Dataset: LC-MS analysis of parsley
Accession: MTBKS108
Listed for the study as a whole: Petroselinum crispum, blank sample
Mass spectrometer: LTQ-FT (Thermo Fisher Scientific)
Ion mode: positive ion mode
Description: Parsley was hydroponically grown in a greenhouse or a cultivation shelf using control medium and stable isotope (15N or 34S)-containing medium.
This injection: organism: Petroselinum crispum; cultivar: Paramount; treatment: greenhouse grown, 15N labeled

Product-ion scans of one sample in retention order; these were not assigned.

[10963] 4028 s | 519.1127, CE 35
271.0205 999
433.1507 224
475.0947 59
501.1489 63

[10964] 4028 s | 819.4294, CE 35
297.1335 43
517.5357 57
543.3564 44
565.4553 44
639.0026 130
801.2761 999

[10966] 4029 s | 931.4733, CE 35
649.5085 82
680.3825 58
681.4213 118
753.5121 58
769.5161 88
770.5663 341
771.3568 999
897.4179 44
915.3954 75

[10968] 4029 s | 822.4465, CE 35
445.4025 92
463.3784 399
607.3473 999
751.5201 79
768.8566 145

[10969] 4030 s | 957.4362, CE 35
673.3625 55
705.3344 73
777.3927 119
795.2855 999
921.3619 48

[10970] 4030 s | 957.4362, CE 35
674.4316 42
706.2264 53
778.4308 130
795.5233 319
796.3865 999
922.3359 82
940.2850 52

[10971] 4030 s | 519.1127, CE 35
271.0534 999
433.0463 193
501.0928 53

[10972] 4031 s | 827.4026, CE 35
453.3372 45
615.3069 999
616.3224 89
665.4206 105

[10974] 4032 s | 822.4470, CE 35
445.2554 75
463.3724 402
607.4177 999
769.4172 177
804.5001 67

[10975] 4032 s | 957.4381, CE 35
706.2559 57
778.3699 118
795.2108 166
796.3578 999
904.3907 41
922.4570 66

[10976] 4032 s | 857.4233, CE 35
573.4194 47
605.3170 115
677.3820 60
695.3731 999
803.3792 49

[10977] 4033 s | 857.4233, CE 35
574.3735 48
606.3836 180
678.4046 106
695.4897 345
696.3229 999
804.4995 71
822.3782 79
840.2876 54

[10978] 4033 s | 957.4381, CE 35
675.4758 53
779.3649 105
795.3005 77
796.2653 207
797.2869 999
839.3440 43
923.4201 61

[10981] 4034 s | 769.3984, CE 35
226.9525 75
267.0439 75
297.1371 86
303.3006 103
345.0462 80
355.0057 90
357.3748 114
411.4464 105
427.3182 105
445.2800 147
463.2288 102
571.3558 91
589.1406 197
589.7571 190
597.1584 90
606.7975 118
607.4477 605
635.5574 83
679.5715 205
733.5403 187
750.8455 125
751.4619 999

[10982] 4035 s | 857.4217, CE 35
573.3934 40
605.4279 133
677.4139 86
695.3208 999

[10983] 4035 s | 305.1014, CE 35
202.9353 999

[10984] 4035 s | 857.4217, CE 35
606.3422 174
678.4634 85
695.4598 268
696.3056 999
804.3058 48
822.4141 71

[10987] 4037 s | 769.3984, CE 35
303.3550 99
339.3878 86
355.3820 76
358.2637 82
411.3923 70
436.3108 68
439.4122 67
445.3381 177
463.3502 326
481.1567 80
545.5251 124
573.0900 84
579.2424 87
589.3154 352
607.3533 999
609.4109 171
639.3575 87
659.9020 116
694.8322 75
714.8646 132
733.0785 165
751.1677 823

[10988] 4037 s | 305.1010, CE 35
202.9987 999

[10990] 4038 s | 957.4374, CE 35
707.4170 53
779.3209 75
795.2394 55
796.3895 214
797.3084 999
923.2575 49

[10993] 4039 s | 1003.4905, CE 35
513.2797 51
693.2867 74
711.3804 491
765.5559 48
823.2786 154
841.2766 999
873.3593 440
927.5538 100
985.3717 123

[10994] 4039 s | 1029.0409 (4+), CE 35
371.2941 246
495.4283 224
567.1048 224
683.5685 216
703.4324 207
720.3056 81
867.1687 117
885.4547 93
895.2360 999
982.7446 173
983.6328 382
1010.7090 489
1011.5436 93
1857.8746 382

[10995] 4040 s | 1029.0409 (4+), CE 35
529.5408 722
598.1987 364
611.2128 312
708.0524 211
782.1160 210
791.8981 763
830.5802 194
848.5145 415
866.6489 436
890.4705 999
895.4131 304
906.4407 312
937.7844 546
950.8302 486
956.2407 231
984.1428 852
985.8679 128
996.4064 312
1007.3346 917
1011.1317 321
1918.2728 292

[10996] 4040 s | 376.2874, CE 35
122.9283 160
162.0461 193
174.8793 145
207.1479 151
214.9827 272
226.8643 357
280.0842 287
283.2655 156
286.7943 436
288.0640 179
295.2796 309
316.2135 145
327.0341 286
332.0997 146
333.3800 229
334.7911 550
338.2064 201
341.1036 754
349.2558 173
356.1779 175
359.4009 999
366.8200 391

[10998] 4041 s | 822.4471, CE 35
336.2137 136
336.8868 107
396.1788 49
431.2399 67
446.4716 175
463.4556 444
464.3812 329
527.4799 52
562.3959 50
572.6810 44
607.6152 311
608.4557 999
677.1192 75
732.8575 180
741.7147 130
752.6325 84
765.0545 117
770.0523 171
774.3358 76
775.5915 196
779.3768 128
805.2346 185

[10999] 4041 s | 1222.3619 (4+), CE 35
767.1367 56
878.0687 213
889.8317 163
897.1898 68
959.9745 50
977.8479 227
989.9669 433
991.0583 53
1090.0193 999
1090.8865 84
1114.0959 222
1164.5670 51
1176.0737 106
1248.7861 48
1275.0024 48
1275.9005 57
1450.4156 74
1474.1830 50
1491.2611 365
1512.5784 93
1611.0005 91
1788.4611 52

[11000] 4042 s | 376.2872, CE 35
113.1332 89
137.1186 135
157.0694 251
200.0310 114
219.1006 165
232.8702 184
242.9389 244
246.2607 86
279.3345 86
297.2697 215
299.2207 94
309.2095 119
319.3458 266
330.8937 96
332.1780 465
340.6624 496
341.3617 447
345.1064 168
346.1222 129
358.2340 999
359.1258 278
367.3231 122

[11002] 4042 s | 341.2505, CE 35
149.0743 42
283.0895 45
323.2187 999

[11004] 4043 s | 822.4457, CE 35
240.1978 63
297.0372 52
391.8821 75
404.4750 74
457.1646 68
463.4791 216
464.3137 312
484.2900 65
496.9477 56
523.3126 78
559.2705 55
589.3087 90
607.5175 178
608.4453 999
643.4865 89
647.0357 110
708.4643 73
741.6427 73
752.3483 254
770.2431 200
773.6848 73
805.2503 219

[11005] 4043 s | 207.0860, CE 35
88.9451 159
110.9845 73
128.8935 203
133.0162 383
144.9960 295
146.8895 160
149.0615 44
150.9972 783
160.9315 60
165.0199 63
176.1850 91
177.1278 94
179.0646 159
189.0643 999

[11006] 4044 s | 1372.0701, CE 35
443.1658 46
579.1721 175
1168.4962 64
1198.0782 88
1205.9984 134
1207.1410 131
1212.0834 999
1212.7960 412
1233.5153 126
1234.3099 147
1240.3090 43
1246.1891 370
1255.2843 57
1262.4344 725
1263.3491 117
1284.7137 94
1305.9651 61
1312.0740 137
1318.0559 61
1319.7676 146
1341.9102 61
1353.7517 52

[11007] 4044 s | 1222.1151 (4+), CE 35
555.0508 90
802.9122 68
847.3613 75
890.0131 145
891.0511 63
892.9308 73
897.2600 136
990.0735 391
1059.3237 89
1089.8331 999
1090.8689 184
1176.0859 90
1189.4803 62
1190.7004 86
1274.3035 63
1345.6946 92
1347.9814 73
1407.8636 253
1485.4415 255
1490.9873 398
1546.0902 71
1773.1066 88

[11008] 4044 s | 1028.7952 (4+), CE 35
667.9051 719
788.6815 489
830.4786 501
843.4836 266
868.5488 599
889.5790 333
950.2726 372
1010.2933 999
1289.3076 264

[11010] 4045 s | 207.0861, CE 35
68.9277 52
89.0130 164
108.8581 49
111.0312 69
128.8707 218
133.0296 394
144.9914 250
146.9988 137
149.0512 46
151.0483 839
160.9169 49
165.0737 61
176.0519 57
177.0278 130
179.0750 136
189.0731 999

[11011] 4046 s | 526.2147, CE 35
231.1839 197
289.1449 723
290.3102 280
322.2712 152
348.3302 191
385.7868 141
403.3102 181
410.2358 178
437.4866 139
445.7869 136
448.7139 146
459.5093 335
460.2697 222
469.1801 132
480.0495 131
490.6002 235
495.4581 234
502.7984 999
504.7192 199
507.7496 711
508.4074 287
517.0227 348

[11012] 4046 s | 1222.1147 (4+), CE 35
647.8322 125
767.3574 112
866.2208 103
878.0854 339
889.9768 95
941.0664 90
977.8574 181
979.2006 112
989.9924 564
1059.2778 130
1063.3665 156
1090.0007 999
1090.9402 103
1161.5197 77
1224.9366 120
1268.9585 98
1319.5370 124
1358.0468 78
1382.1130 87
1402.4930 95
1485.9015 77
1491.1854 784

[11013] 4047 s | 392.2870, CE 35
113.1299 49
120.9719 103
136.0222 71
149.0440 999
149.9730 661
151.1574 43
165.9968 98
167.0520 300
167.9415 86
177.1439 53
191.1844 87
205.9246 107
280.1262 333
281.0347 57
306.3390 78
332.1356 101
341.1437 44
342.7589 115
356.3385 55
357.3391 63
374.1571 880
374.9773 338

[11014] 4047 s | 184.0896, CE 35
69.9993 42
124.0733 62
129.9221 106
140.0106 58
142.0186 60
142.8284 150
148.0150 445
156.0083 45
166.0117 999

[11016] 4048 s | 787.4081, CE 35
270.9147 181
287.1181 999
296.9530 90
313.2639 71
315.0673 71
337.4187 84
373.2551 57
378.7571 62
419.1148 73
516.8211 96
530.9687 81
579.1765 157
583.3093 171
625.5552 85
651.1823 103
655.0676 225
689.5327 125
697.9651 111
742.9180 291
743.5373 798
745.7618 130
769.4564 386

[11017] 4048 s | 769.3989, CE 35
409.1675 75
448.2075 67
476.2972 112
512.4304 97
522.4363 75
530.5974 151
556.0629 122
607.2485 90
608.0093 90
608.6729 206
612.3011 61
630.2664 233
656.3187 67
658.5258 89
676.5096 99
693.2251 61
697.9390 61
720.5154 182
734.4187 280
746.6692 61
751.8403 219
752.4700 999

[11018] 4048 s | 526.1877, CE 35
231.0371 215
243.0895 187
325.2874 239
336.2818 270
353.2338 276
390.0972 340
392.2362 439
395.1320 185
403.4883 222
436.3040 513
445.8534 239
451.3685 185
459.4975 220
460.2412 254
466.3745 865
468.1888 236
475.9163 347
502.9215 302
507.6099 761
508.5452 183
509.3049 243
516.5541 999

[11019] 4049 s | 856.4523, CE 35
307.0273 198
335.2724 82
352.9113 355
371.1275 263
473.0742 138
498.2386 209
598.8092 58
631.6771 216
674.5533 216
694.2232 999
802.6511 114
812.3409 363
821.0178 106
822.0754 122
823.2426 145
838.3118 275
844.9188 439

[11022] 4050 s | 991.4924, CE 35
663.3249 67
681.4472 484
699.4041 116
811.3748 146
829.3994 999
843.3673 82
861.1429 84
973.3112 72

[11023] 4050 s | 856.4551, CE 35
353.4163 154
410.3681 256
422.8062 257
470.9275 243
497.0344 599
539.3848 316
572.7349 212
594.8445 264
604.7123 433
610.2044 301
614.2852 205
630.1211 529
667.7105 168
676.7855 183
693.9891 999
698.2706 352
755.7424 668
761.1573 455
770.2086 153
796.4100 274
821.3206 470
838.3221 300

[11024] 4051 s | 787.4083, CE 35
271.2004 129
287.0886 435
308.3095 57
317.1970 116
329.0805 86
395.0319 63
432.8127 66
519.1362 50
559.1990 114
563.1370 88
569.9532 60
595.4002 81
607.2659 60
625.3797 168
635.4116 71
654.8874 68
655.4879 119
688.8481 139
704.4895 185
743.3510 999
767.2325 79
769.2954 669

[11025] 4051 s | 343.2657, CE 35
325.2122 999

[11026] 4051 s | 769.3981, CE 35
267.2314 365
344.2222 95
355.0290 119
464.0419 554
503.2321 124
509.1814 270
532.6910 100
566.2050 152
590.3705 121
594.3942 164
608.2676 170
620.2715 106
636.0734 137
643.5967 141
650.1963 173
708.1273 134
715.9171 161
716.5855 239
726.4237 176
734.1004 196
735.6373 97
752.0501 999

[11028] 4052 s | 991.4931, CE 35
663.4623 54
681.4653 485
699.4080 129
811.2050 104
829.3032 999
843.2970 102
861.3567 77

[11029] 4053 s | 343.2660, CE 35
307.3346 48
325.3132 999

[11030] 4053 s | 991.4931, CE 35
664.2914 64
681.4386 211
682.5039 439
700.3370 114
754.4661 48
812.2928 116
829.6807 431
830.5150 999
844.2941 88
862.2692 86
916.4319 45
974.3558 65

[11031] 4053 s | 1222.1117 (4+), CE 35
560.9130 79
716.1782 88
767.7546 102
778.2072 94
878.0625 171
878.9838 83
890.2189 230
977.5771 84
979.2551 125
985.9088 82
990.0178 475
991.1334 171
1089.9045 999
1091.0508 310
1225.5110 147
1274.5813 136
1408.1313 82
1441.6895 230
1484.9386 243
1485.7882 114
1490.9373 324
1797.5966 128

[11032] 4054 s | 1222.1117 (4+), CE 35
765.9677 145
814.5155 92
818.0323 205
878.0405 268
890.0538 235
896.3666 135
990.0461 265
1064.2577 155
1090.1039 724
1091.0369 184
1130.6184 143
1171.7736 214
1175.8818 152
1275.0464 539
1370.8058 177
1392.9543 87
1407.9398 827
1442.2928 233
1485.6538 287
1491.3798 999
1492.0576 158
1530.2964 123

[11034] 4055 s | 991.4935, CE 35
664.4272 87
681.3961 225
682.4163 600
699.2001 65
700.2692 182
754.4304 42
812.4882 155
829.7986 634
830.5275 999
844.1173 146
862.3550 136
974.3809 143

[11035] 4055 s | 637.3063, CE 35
208.9471 129
276.9918 55
301.1774 101
359.2706 697
385.2025 118
403.3414 146
489.2059 177
507.2699 999
561.2645 135
619.3862 151

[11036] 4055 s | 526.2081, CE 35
253.0860 472
283.3232 281
293.3011 170
311.0926 205
322.3562 239
324.0724 296
335.0139 151
347.3411 186
367.3550 226
369.2664 686
376.8086 353
384.1486 161
398.3630 225
406.1322 272
424.7224 293
476.2112 258
501.3980 191
502.8869 623
507.0640 500
508.5515 999
509.2181 273
512.2791 161

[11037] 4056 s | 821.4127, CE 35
264.8973 123
333.3326 153
335.1248 250
343.3542 138
351.4160 160
369.1541 260
377.4315 184
387.2599 232
443.3607 999
461.3364 450
463.5331 121
479.3420 709
497.2637 131
626.0139 174
635.1727 136
639.0748 166
641.5735 132
645.4213 144
659.4542 281
785.2089 175
800.9694 156
803.2572 800

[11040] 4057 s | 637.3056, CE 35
209.0726 86
277.1208 41
301.1107 63
359.2379 869
360.3903 51
385.0440 45
403.1624 147
489.2098 106
507.1625 999
561.4119 92
619.2736 72

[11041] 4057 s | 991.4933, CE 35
681.4961 44
682.4742 235
683.4365 439
700.1216 62
701.2550 77
813.5194 117
829.2582 117
830.8209 555
831.5208 999
845.4061 80
863.1450 87
975.3335 77

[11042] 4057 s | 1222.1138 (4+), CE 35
778.0905 202
857.9336 124
970.7595 135
990.0933 157
1060.4537 498
1063.3657 238
1064.5024 162
1089.9369 268
1090.9443 163
1176.5225 895
1177.2126 160
1180.8781 204
1268.5828 223
1275.3440 151
1346.5081 256
1370.4918 722
1396.4745 399
1442.7335 338
1485.6643 218
1491.4192 383
1492.0291 999
1573.7491 245

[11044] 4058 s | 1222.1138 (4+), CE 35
611.3741 45
879.0875 144
890.5405 69
897.4128 59
990.3300 72
991.0410 57
1091.0719 120
1176.5472 67
1204.2357 78
1243.4508 46
1266.3450 49
1275.6591 163
1364.8938 146
1371.1671 106
1409.2572 203
1427.6372 95
1442.5638 90
1486.2834 95
1487.2153 47
1492.2776 999
1492.9553 160
1720.3905 82

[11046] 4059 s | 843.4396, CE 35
559.5262 74
591.2767 256
663.3215 73
681.3232 999
753.4492 45
789.3185 48
807.3552 61

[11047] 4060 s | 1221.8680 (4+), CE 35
878.1028 173
878.9783 73
890.2880 158
977.9291 186
978.9537 210
990.0345 264
1045.8237 212
1063.4630 142
1089.9531 735
1090.8265 158
1176.1992 180
1268.8840 100
1274.8838 373
1390.7365 108
1399.1299 131
1408.1035 357
1442.2405 231
1442.9861 145
1485.2008 295
1486.1075 214
1491.4838 999
1492.3638 78

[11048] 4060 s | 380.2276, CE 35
137.0521 45
144.9972 71
171.1870 72
180.0397 145
234.2484 89
261.1404 65
270.1757 129
275.0989 95
319.3550 90
320.1582 50
321.3682 47
335.2064 49
337.1122 110
339.2676 116
342.3228 45
347.3103 50
349.1836 100
352.4325 56
362.2082 999
363.2704 183
371.0276 67
